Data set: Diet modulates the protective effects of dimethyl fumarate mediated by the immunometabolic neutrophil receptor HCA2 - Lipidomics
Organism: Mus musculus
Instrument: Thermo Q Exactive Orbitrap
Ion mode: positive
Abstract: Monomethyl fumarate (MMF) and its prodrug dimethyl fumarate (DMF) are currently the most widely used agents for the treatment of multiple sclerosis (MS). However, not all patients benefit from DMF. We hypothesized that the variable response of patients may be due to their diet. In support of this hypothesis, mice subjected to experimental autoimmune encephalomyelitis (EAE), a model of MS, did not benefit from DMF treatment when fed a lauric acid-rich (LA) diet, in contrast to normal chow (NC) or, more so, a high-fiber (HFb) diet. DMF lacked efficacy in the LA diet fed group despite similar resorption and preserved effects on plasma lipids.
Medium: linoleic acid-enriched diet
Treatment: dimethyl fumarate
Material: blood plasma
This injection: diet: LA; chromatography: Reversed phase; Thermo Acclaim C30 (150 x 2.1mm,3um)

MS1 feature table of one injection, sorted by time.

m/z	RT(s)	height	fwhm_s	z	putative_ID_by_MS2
773.661	1214	6.2e7	13	1
551.503	1214	6.1e7	16	1
575.502	1214	5.3e7	16	1
1550.350	1214	5.3e7	11	1
1545.395	1214	4.9e7	11	1
1628.396	1214	3.0e7	16	1
1623.441	1214	2.4e7	11	1
1524.334	1214	2.1e7	11	1
1519.379	1214	1.6e7	8	1
467.408	1214	1.3e7	11	1	C29H55O4+
846.753	1217	5.9e8	13	1	TG 50:3, C53H96O6 [M+NH4]+
896.769	1217	1.2e8	18	1
547.471	1217	3.6e7	13	1
601.518	1217	2.8e7	13	1
1654.410	1217	2.0e7	13	1
573.486	1217	1.8e7	13	1
1649.455	1217	1.5e7	13	1
872.769	1219	2.8e8	22	1
851.708	1219	6.9e7	16	1	C53H96O6 [M+Na]+
1680.426	1219	1.3e7	13	1
948.800	1225	2.2e8	11	1
922.784	1225	1.8e8	22	1	TG 56:7, C59H100O6 [M+NH4]+
953.755	1225	4.8e7	14	1
927.740	1225	4.2e7	16	1
877.724	1227	6.4e7	19	1
808.738	1227	3.7e7	14	1
860.770	1230	3.9e7	14	1	TG 51:3, C54H98O6 [M+NH4]+
782.722	1230	1.8e7	14	1	TG 45:0, C48H92O6 [M+NH4]+
974.816	1233	9.0e7	11	1	TG 60:9, C63H104O6 [M+NH4]+
903.740	1233	8.2e7	14	1
979.771	1233	1.7e7	14	1	C63H104NaO6+
936.799	1233	1.4e7	11	1	TG 57:7, C60H102O6 [M+NH4]+
1077.929	1233	1.3e7	19	1
898.785	1236	4.6e8	17	1
924.800	1236	4.2e8	19	1	TG 56:6, C59H102O6 [M+NH4]+
929.755	1236	7.3e7	11	1	C59H102NaO6+
1660.535	1239	9.1e7	8	1
834.753	1239	7.3e7	22	1	TG 49:2, C52H96O6 [M+NH4]+
1665.487	1239	5.6e7	8	1
1641.565	1239	3.3e7	8	1
1646.514	1239	1.9e7	8	-
848.770	1242	2.3e9	13	1	TG 50:2, C53H98O6 [M+NH4]+
829.798	1242	1.2e9	11	1
822.754	1242	1.0e9	13	1
549.487	1242	2.6e8	11	1	C35H66O5 [M+H-H2O]+
570.546	1242	2.3e8	11	1
575.503	1242	2.2e8	13	1
603.534	1242	1.6e8	13	1
523.471	1242	1.5e8	11	1
853.724	1242	1.2e8	13	1	C53H98O6 [M+Na]+
1679.505	1242	9.8e7	11	1
828.791	1242	7.8e7	11	-
1653.489	1242	6.6e7	13	1
1684.458	1242	5.2e7	13	1
827.709	1242	4.9e7	16	1
1658.443	1242	3.8e7	13	1
1627.473	1242	3.1e7	11	1
1686.551	1242	2.8e7	11	1
1691.502	1242	2.5e7	13	1
1632.428	1242	2.0e7	11	1
1639.471	1242	1.8e7	11	1
569.540	1242	1.6e7	11	-
521.456	1242	1.2e7	13	1
874.785	1244	2.4e9	13	1
950.816	1244	3.8e8	13	1
796.738	1244	2.7e8	13	1	TG 46:0, C49H94O6 [M+NH4]+
577.518	1244	1.9e8	16	1
1705.520	1244	8.6e7	13	1
1731.535	1244	6.3e7	11	1
1710.472	1244	3.9e7	16	1
551.504	1244	3.4e7	16	1
912.799	1244	2.9e7	13	1	C58H106NO6+
886.784	1244	2.1e7	22	1	C56H104NO6+
848.703	1244	1.3e7	16	-
1781.551	1244	1.3e7	13	1
857.758	1244	1.3e7	13	1
879.740	1247	1.2e8	16	1
601.518	1247	1.1e8	13	1
1736.485	1247	3.2e7	13	1
1757.548	1247	2.7e7	13	1
1762.500	1247	2.0e7	13	1
955.771	1247	1.9e7	16	1
801.693	1247	1.5e7	16	1	C49H94NaO6+
976.830	1249	3.3e7	19	1
688.602	1252	4.8e7	14	1	CE 20:5, C47H74O2 [M+NH4]+
563.503	1252	1.9e7	14	1	C36H68O5 [M+H-H2O]+
1788.518	1252	1.3e7	16	1
1783.564	1252	1.3e7	19	1
900.800	1255	1.0e9	22	1
926.816	1255	1.0e9	11	1	TG 56:5, C59H104O6 [M+NH4]+
862.786	1255	2.5e8	11	1
905.756	1255	1.2e8	14	1	C57H102O6 [M+Na]+
888.801	1255	1.1e8	14	1
931.770	1255	1.1e8	11	1
836.770	1255	6.6e7	11	1	TG 49:1, C52H98O6 [M+NH4]+
627.534	1255	3.1e7	11	1	C41H72O5 [M+H-H2O]+
867.740	1255	2.8e7	11	1
810.754	1255	2.3e7	11	1
1814.535	1255	1.6e7	8	1
589.518	1255	1.5e7	11	1
1809.580	1255	1.4e7	14	1
952.831	1258	2.3e8	11	1
978.847	1258	3.5e7	16	1	TG 60:7, C63H108O6 [M+NH4]+
914.816	1258	2.8e7	14	1
957.787	1258	2.8e7	14	1
714.618	1260	1.1e9	11	1	CE 22:6, C49H76O2 [M+NH4]+
907.770	1260	2.0e8	16	1
1283.140	1260	4.6e7	8	1
697.591	1260	3.2e7	8	1
876.802	1263	5.7e9	13	1	TG 52:2, C55H102O6 [M+NH4]+
902.816	1263	2.6e9	13	1	TG 54:3, C57H104O6 [M+NH4]+
603.534	1263	5.4e8	13	1	C39H71O4+
1761.583	1263	7.4e7	13	1
1766.537	1263	4.0e7	16	1
1573.385	1263	2.9e7	11	1
1787.598	1263	1.7e7	16	-
860.778	1263	1.6e7	13	1
1769.548	1263	1.5e7	16	1
850.786	1266	1.1e9	11	1
577.519	1266	7.0e8	13	1	C37H69O4+
881.756	1266	2.5e8	13	1	C55H102O6 [M+Na]+
1735.568	1266	1.4e8	11	1
551.503	1266	7.7e7	11	1
1740.522	1266	7.3e7	11	1
855.741	1266	5.7e7	13	1
1709.553	1266	5.5e7	11	1
876.713	1266	3.5e7	11	1
1714.506	1266	3.2e7	11	-
876.731	1266	2.5e7	11	-
859.775	1266	1.8e7	11	-	C55H102O6 [M+H]+
928.831	1269	3.8e8	13	1
824.770	1269	1.6e8	11	1
664.602	1269	1.1e8	11	-	CE 18:3, C45H74O2 [M+NH4]+
1311.170	1269	5.2e7	16	-
933.786	1269	2.8e7	13	1
629.550	1269	1.7e7	11	1
666.609	1269	1.5e7	8	-
1524.371	1269	1.3e7	8	-
1337.188	1271	1.2e8	8	1
954.847	1271	1.1e8	11	1	TG 58:5, C61H108O6 [M+NH4]+
916.831	1271	4.1e7	16	1	TG 55:3, C58H106O6 [M+NH4]+
1549.385	1271	1.3e7	8	1
1259.137	1271	1.3e7	8	1
690.618	1274	2.8e9	13	1	CE 20:4, C47H76O2 [M+NH4]+
369.351	1274	2.1e9	13	1
1363.204	1274	2.0e9	13	1
673.592	1274	1.0e8	11	1
890.816	1274	9.0e7	13	1
1041.935	1274	5.4e7	11	1
2035.784	1274	5.0e7	11	1
864.800	1274	3.1e7	13	1	TG 51:1, C54H102O6 [M+NH4]+
287.273	1274	1.4e7	13	1	C21H35+
695.572	1277	2.8e8	16	1
1368.155	1279	6.4e7	16	1
782.759	1279	2.0e7	11	1
537.524	1279	1.4e7	19	1
808.774	1279	1.3e7	11	1
904.833	1282	1.1e9	11	1	TG 54:2, C57H106O6 [M+NH4]+
930.847	1282	4.5e8	11	1
716.633	1282	2.8e8	11	1
1389.218	1282	1.3e8	8	1
909.787	1282	1.3e8	11	1
605.550	1282	8.3e7	8	1
721.588	1282	8.0e7	11	1
935.803	1282	4.8e7	11	1
631.566	1282	4.6e7	11	1
1353.213	1282	1.5e7	11	-
878.817	1285	4.9e8	11	1	TG 52:1, C55H104O6 [M+NH4]+
1313.187	1285	1.3e8	8	1
852.801	1285	1.0e8	11	1
883.772	1285	6.1e7	11	1
956.862	1285	3.6e7	14	1
579.534	1285	2.7e7	11	1
678.618	1285	1.8e7	11	-
1301.187	1285	1.6e7	11	-
1263.173	1288	5.0e8	11	1
640.602	1288	1.8e8	8	1
1885.739	1288	7.8e7	11	1
991.920	1288	6.1e7	8	1
1339.201	1288	3.7e7	11	1
1294.142	1288	3.2e7	16	1
1246.146	1288	2.4e7	11	1
1943.724	1288	1.3e7	16	1
666.618	1290	1.8e9	13	1	CE 18:2, C45H76O2 [M+NH4]+
1315.203	1290	1.3e9	13	1	C90H156NO4+
1289.188	1290	9.8e8	11	1
671.573	1290	1.3e8	19	1
1911.754	1290	1.2e8	11	1
1017.936	1290	1.1e8	11	1
1237.156	1290	9.7e7	13	1
1937.769	1290	9.6e7	11	1
1963.785	1290	8.4e7	13	1
1859.723	1290	3.4e7	11	1
1273.165	1290	2.5e7	16	-
649.591	1290	2.0e7	11	1
1298.178	1290	1.9e7	13	1
1833.708	1290	1.5e7	11	1
1320.156	1293	3.5e7	19	1
1211.141	1293	2.1e7	8	-
614.586	1293	1.4e7	11	1
692.633	1295	6.3e8	13	1	CE 20:3, C47H78O2 [M+NH4]+
1341.218	1295	5.8e8	11	1
1989.800	1295	3.2e7	11	1
1043.952	1295	2.2e7	13	1
1367.233	1298	1.9e8	11	1
697.588	1298	1.5e8	13	1
1346.171	1298	4.1e7	11	1
958.879	1298	2.6e7	13	1	TG 58:3, C61H112O6 [M+NH4]+
810.790	1298	2.4e7	11	1
836.806	1298	1.9e7	19	1
537.524	1298	1.6e7	11	1
565.555	1298	1.5e7	13	1
906.848	1301	8.8e7	14	1	TG 54:1, C57H108O6 [M+NH4]+
932.864	1301	7.3e7	11	1	TG 56:2, C59H110O6 [M+NH4]+
1329.219	1301	5.9e7	11	1
1304.207	1301	5.7e7	11	1
1372.187	1301	2.2e7	13	1
654.618	1301	1.3e7	11	1	CE 17:1, C44H76O2 [M+NH4]+
880.832	1304	4.1e7	11	1	TG 52:0, C55H106O6 [M+NH4]+
1976.885	1309	1.9e8	9	1
1333.320	1309	7.1e7	9	1
1984.929	1309	5.6e7	9	1
1325.270	1309	4.6e7	9	-
1026.995	1309	3.4e7	11	1
1309.252	1309	3.3e7	11	1
1332.235	1309	2.8e7	14	1
1982.820	1309	2.0e7	11	-
1319.236	1312	1.7e9	11	1
369.351	1312	1.3e9	14	1	C27H45+
1326.277	1312	6.8e8	11	1
668.634	1312	6.0e8	14	1	CE 18:1, C45H78O2 [M+NH4]+
1019.952	1312	1.6e8	11	1
675.677	1312	1.1e8	11	1
1302.208	1312	7.4e7	11	1
1324.187	1312	6.8e7	14	1
673.589	1312	6.1e7	17	1
1974.792	1312	2.3e7	14	1
1346.248	1312	1.5e7	14	1
864.837	1312	1.3e7	14	1
1293.221	1315	8.0e8	14	1
1943.818	1315	2.3e8	11	1
1300.262	1315	9.5e7	11	1
1276.193	1315	5.7e7	14	1
1950.876	1315	4.9e7	8	1
1925.857	1315	2.7e7	8	-
565.555	1315	1.5e7	11	1
1267.205	1318	2.0e8	11	1
1917.803	1318	1.6e8	11	1
642.618	1318	6.2e7	11	1
1891.787	1318	5.9e7	8	1
1298.174	1318	5.3e7	14	1
1250.177	1318	3.4e7	11	1
1948.769	1318	2.6e7	8	1
1923.757	1321	4.2e7	14	1
1272.160	1321	2.8e7	11	1
1307.233	1321	2.4e7	14	1
934.880	1321	1.9e7	11	1
1896.737	1321	1.8e7	11	1
908.864	1321	1.2e7	14	1
1281.221	1323	1.6e7	11	1
918.886	1326	1.4e7	9	1
892.871	1329	2.1e7	12	1
619.603	1329	1.6e7	14	1
897.826	1329	1.3e7	9	1
593.587	1332	2.0e7	12	1
962.912	1335	1.5e7	14	1
1323.269	1338	7.3e7	9	1
1328.222	1338	3.4e7	14	1
1975.884	1338	2.3e7	9	1
1980.833	1338	1.8e7	9	1
